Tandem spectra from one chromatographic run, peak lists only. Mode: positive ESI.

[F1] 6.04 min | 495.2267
M/Z  abundance
437.262  999
184.076  416
495.221  132
275.260  125
438.261  123
104.103  121
357.287  116
431.247  116
185.073  101
478.335  99
431.804  97
425.211  93
190.173  82
419.252  80

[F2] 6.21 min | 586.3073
M/Z  abundance
459.248  999
104.107  320
460.244  299
146.981  297
518.326  260
519.332  195
392.890  92
222.030  85
313.279  85
459.327  81
570.461  80
203.014  76
355.085  74
190.922  71

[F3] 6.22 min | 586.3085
M/Z  abundance
459.248  999
104.105  411
518.317  342
146.983  282
415.227  203
519.329  197
313.274  182
86.097  128
437.213  118
306.854  115
341.249  101
265.974  100
343.152  90
375.256  85

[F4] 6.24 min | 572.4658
M/Z  abundance
572.462  999
104.105  256
459.256  253
440.206  175
518.325  146
437.268  138
234.911  133
348.789  130
132.983  125
310.926  123
325.071  120
244.133  117
570.443  110
254.901  102

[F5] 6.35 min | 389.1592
M/Z  abundance
247.044  999
323.077  470
287.051  323
229.036  284
91.054  262
212.024  236
211.023  228
248.046  217
249.044  202
305.064  178
229.070  115
324.082  115
347.134  115
289.070  111

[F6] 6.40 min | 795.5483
M/Z  abundance
795.540  999
226.952  202
216.923  187
320.859  182
184.076  172
502.689  131
536.162  114
189.005  108
526.329  108
538.999  108
264.932  106
86.095  103
121.101  96
128.956  91

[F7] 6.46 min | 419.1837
M/Z  abundance
419.184  999
321.145  273
285.110  129
120.969  125
286.119  93
175.031  85
340.250  77
141.072  66
203.044  66
242.837  63
120.079  61
221.057  61
153.178  55
411.902  55

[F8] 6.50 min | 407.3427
M/Z  abundance
407.341  999
86.099  107
184.070  72
264.269  64
182.085  56
210.187  46
339.186  44
405.185  43
343.222  40
292.306  36
405.148  35
349.223  33
342.210  31
393.393  30

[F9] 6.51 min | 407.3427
M/Z  abundance
407.340  999
184.073  133
343.220  90
264.269  88
90.969  75
83.058  71
164.101  62
195.095  55
405.172  55
83.050  54

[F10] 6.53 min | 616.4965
M/Z  abundance
540.006  999
158.964  992
280.166  784
353.958  674
279.157  577
613.358  488
281.166  444
208.101  407
151.082  392
120.966  377
307.072  377
227.178  363
305.960  355
415.967  340

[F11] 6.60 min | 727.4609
M/Z  abundance
727.459  999
184.073  807
226.950  225
388.854  132
409.115  122
413.905  114
724.638  110
187.139  108
645.715  105
677.468  95
264.267  89
306.316  89
359.048  83
105.886  79

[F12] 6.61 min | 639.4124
M/Z  abundance
639.407  999
607.846  81
360.333  68
469.294  68
90.976  61
174.951  61
264.272  61
487.283  61
301.140  60
395.323  59
128.951  55
195.135  55
321.073  55
277.215  53

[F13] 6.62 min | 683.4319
M/Z  abundance
683.438  999
546.362  137
200.953  132
226.951  128
680.946  126
499.751  115
184.887  106
275.121  106
83.083  101
104.108  99
342.190  90
274.180  88
280.920  88
366.219  88

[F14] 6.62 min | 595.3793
M/Z  abundance
595.382  999
200.953  147
184.888  110
559.390  110
252.875  97
181.160  85
560.074  83
320.867  79
430.837  77
576.338  74
153.089  73
216.924  73
419.207  70
346.780  64

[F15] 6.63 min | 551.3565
M/Z  abundance
551.352  999
437.264  115
549.354  107
267.057  91
246.881  86
346.254  86
506.309  82
162.014  70
438.265  69
218.925  67
549.493  67
415.287  66
90.977  63
499.838  59

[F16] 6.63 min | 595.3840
M/Z  abundance
595.385  999
200.948  201
433.240  143
380.349  124
140.032  112
536.196  110
291.210  108
216.072  103
214.055  99
223.067  97
469.233  89
592.415  85
132.987  83
159.113  77

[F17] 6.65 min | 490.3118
M/Z  abundance
490.310  999
158.964  155
226.952  150
216.922  122
184.885  110
171.048  101
487.328  96
218.921  95
235.144  85
400.846  85
474.324  85
172.955  79
305.170  71
80.947  68

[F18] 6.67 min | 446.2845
M/Z  abundance
446.283  999
128.954  311
301.100  154
443.292  154
443.332  128
79.063  123
387.211  119
375.335  116
335.252  112
162.904  109
195.142  104
186.995  97
184.895  93
339.281  93

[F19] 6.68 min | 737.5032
M/Z  abundance
737.506  999
184.072  522
185.076  63
226.953  33
125.001  32
200.954  30
343.225  30
128.953  27
508.106  22
425.327  20
86.096  19
672.645  19
95.082  19
164.008  19

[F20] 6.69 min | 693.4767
M/Z  abundance
693.477  999
226.950  126
216.924  93
90.975  64
488.784  42
510.888  36
672.498  33
555.255  32
242.926  30
691.410  30
285.182  27
352.804  27
355.277  27
691.523  27

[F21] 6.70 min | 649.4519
M/Z  abundance
649.451  999
264.269  147
282.283  63
265.277  24
424.911  22
252.266  19
351.366  19
395.230  19
107.082  19
164.080  19
224.237  18
320.865  17
292.297  17
447.016  17

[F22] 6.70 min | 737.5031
M/Z  abundance
184.074  999
737.499  964
200.953  144
226.948  123
264.929  81
86.095  70
307.149  69
164.992  63
343.233  59
185.075  57
537.285  54
466.295  46
735.468  43
107.964  42

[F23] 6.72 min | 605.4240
M/Z  abundance
605.426  999
200.952  470
155.074  49
565.440  47
336.930  39
151.143  37
128.952  36
325.262  31
125.092  29
184.883  29
331.900  29
86.096  28
133.102  28
98.983  27

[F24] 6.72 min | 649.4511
M/Z  abundance
649.453  999
264.271  318
252.881  177
200.951  157
647.456  113
268.956  102
252.271  86
582.384  78
224.244  77
226.943  77
195.049  71
579.363  71
630.564  68
231.049  65

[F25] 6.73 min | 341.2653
M/Z  abundance
341.265  999
85.102  143
95.082  108
211.118  83
339.357  77
115.098  74
86.065  71
135.118  71
137.130  66
82.946  63
126.099  63
295.013  63
322.324  63
202.871  59

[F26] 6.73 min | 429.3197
M/Z  abundance
429.317  999
90.976  415
158.963  328
226.950  78
151.023  44
359.093  36
427.334  36
325.326  32
279.160  28
155.015  28
184.890  28
412.291  19
363.133  17
423.075  17

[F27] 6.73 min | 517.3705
M/Z  abundance
517.373  999
256.263  101
141.070  74
173.898  72
253.037  64
120.985  57
248.142  57
90.975  54
242.853  54
207.914  48
344.965  48
264.923  45
513.253  45
104.105  44

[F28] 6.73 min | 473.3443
M/Z  abundance
473.346  999
200.953  168
392.207  72
285.108  71
361.954  68
207.092  65
182.104  64
337.141  63
134.920  55
227.088  55
344.224  53
227.207  52
420.310  52
470.380  51

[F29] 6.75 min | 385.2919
M/Z  abundance
385.292  999
95.086  117
184.889  117
249.146  113
308.045  100
245.134  93
264.272  89
316.192  74
324.995  63
327.186  63
250.255  59

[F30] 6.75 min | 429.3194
M/Z  abundance
90.976  999
158.963  799
429.316  708
226.952  337
184.889  135
427.300  132
185.890  112
175.147  96
228.947  93
97.103  88
248.883  88
410.427  86
132.983  78
273.105  78

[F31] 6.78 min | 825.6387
M/Z  abundance
184.074  999
766.579  312
825.638  195
642.580  181
767.572  142
643.582  94
764.590  81
765.593  59
86.096  59
216.924  49
226.947  49
264.271  43
556.882  40
644.587  34

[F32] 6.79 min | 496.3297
M/Z  abundance
158.962  999
226.950  994
90.976  927
496.336  778
493.220  122
275.065  120
453.335  92
429.321  88
104.105  87
320.882  83
226.876  79
209.975  74
184.892  68
290.177  66

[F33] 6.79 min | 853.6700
M/Z  abundance
794.609  999
670.611  894
853.667  392
795.604  309
184.071  283
671.606  270
310.926  242
378.915  236
226.953  231
86.096  222
446.909  201
672.611  177
792.595  133
204.085  132

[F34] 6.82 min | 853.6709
M/Z  abundance
794.599  999
670.607  749
795.608  633
853.682  357
796.611  326
184.073  289
310.924  289
378.916  287
226.949  247
792.595  229
668.593  219
200.949  215
671.600  212
174.952  205

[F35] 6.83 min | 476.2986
M/Z  abundance
476.300  999
474.282  116
473.327  112
196.005  71
418.214  62
155.015  55
297.079  53
459.306  53
416.288  50
140.067  47
473.942  47
474.341  46
252.878  42
420.236  42

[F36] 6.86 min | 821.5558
M/Z  abundance
184.073  999
821.550  174
766.572  110
185.078  73
642.578  53
643.583  40
767.586  33
158.964  24
640.595  21
765.604  21

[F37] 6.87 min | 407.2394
M/Z  abundance
407.240  999
184.073  231
184.892  182
264.266  126
405.253  124
86.094  117
124.998  117
90.971  107
267.171  102
390.337  102
123.079  100
254.161  100
94.024  95
405.205  92

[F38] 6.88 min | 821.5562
M/Z  abundance
184.073  999
185.076  113
821.553  107
766.563  73
642.572  62
86.095  47
767.575  37
186.076  34
764.593  30
226.950  27
216.921  25
641.600  24

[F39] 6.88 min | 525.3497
M/Z  abundance
525.352  999
252.878  123
253.878  122
189.055  97
283.261  93
483.316  87
465.238  85
184.074  78
242.844  73
364.295  73
219.061  70
312.935  70
164.000  67
341.296  67

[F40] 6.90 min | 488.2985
M/Z  abundance
488.302  999
90.976  387
216.921  300
80.947  200
432.234  184
289.160  93
82.945  92
405.317  92
479.797  80
461.291  77
486.299  77
158.961  74
161.021  72
217.005  72

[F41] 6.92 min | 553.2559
M/Z  abundance
553.256  999
419.183  94
550.628  53
551.628  37
90.976  25
216.921  24
158.963  18
405.162  16
226.952  15
342.270  15
357.143  15
264.267  15
141.127  15
449.169  13

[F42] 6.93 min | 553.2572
M/Z  abundance
553.256  999
551.640  120
550.642  107
111.118  67
438.264  65
551.346  54
437.265  51
421.106  46
306.246  42
353.250  41
226.948  40
550.582  40
355.232  39
400.226  38

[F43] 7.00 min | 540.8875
M/Z  abundance
200.951  999
256.261  491
311.294  239
282.286  131
283.260  101
264.266  96
158.962  94
257.267  81
82.067  69
265.267  65
284.292  60
90.975  59
88.077  57
86.106  51

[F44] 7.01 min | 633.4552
M/Z  abundance
226.951  999
633.456  812
158.964  745
90.975  214
264.272  199
294.863  142
576.495  97
252.272  93
461.797  80
294.942  75
631.457  75
307.181  72
128.954  68
631.538  64

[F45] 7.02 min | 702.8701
M/Z  abundance
226.954  999
90.977  185
158.966  165
184.074  109
362.927  77
200.952  59
294.942  47
294.864  37
376.896  24
700.119  23
359.910  22
228.955  21

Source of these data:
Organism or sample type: Cutibacterium acnes
Mass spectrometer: maXis
Study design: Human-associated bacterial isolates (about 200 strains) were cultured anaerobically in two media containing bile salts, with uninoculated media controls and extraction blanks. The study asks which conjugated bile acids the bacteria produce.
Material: bacterial culture
Strain: Propionibacterium acnes HL045PA1
Extract: methanol
Medium: fecal culture medium with bile salts
Method: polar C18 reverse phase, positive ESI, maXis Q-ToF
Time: 72 h anaerobic incubation
Data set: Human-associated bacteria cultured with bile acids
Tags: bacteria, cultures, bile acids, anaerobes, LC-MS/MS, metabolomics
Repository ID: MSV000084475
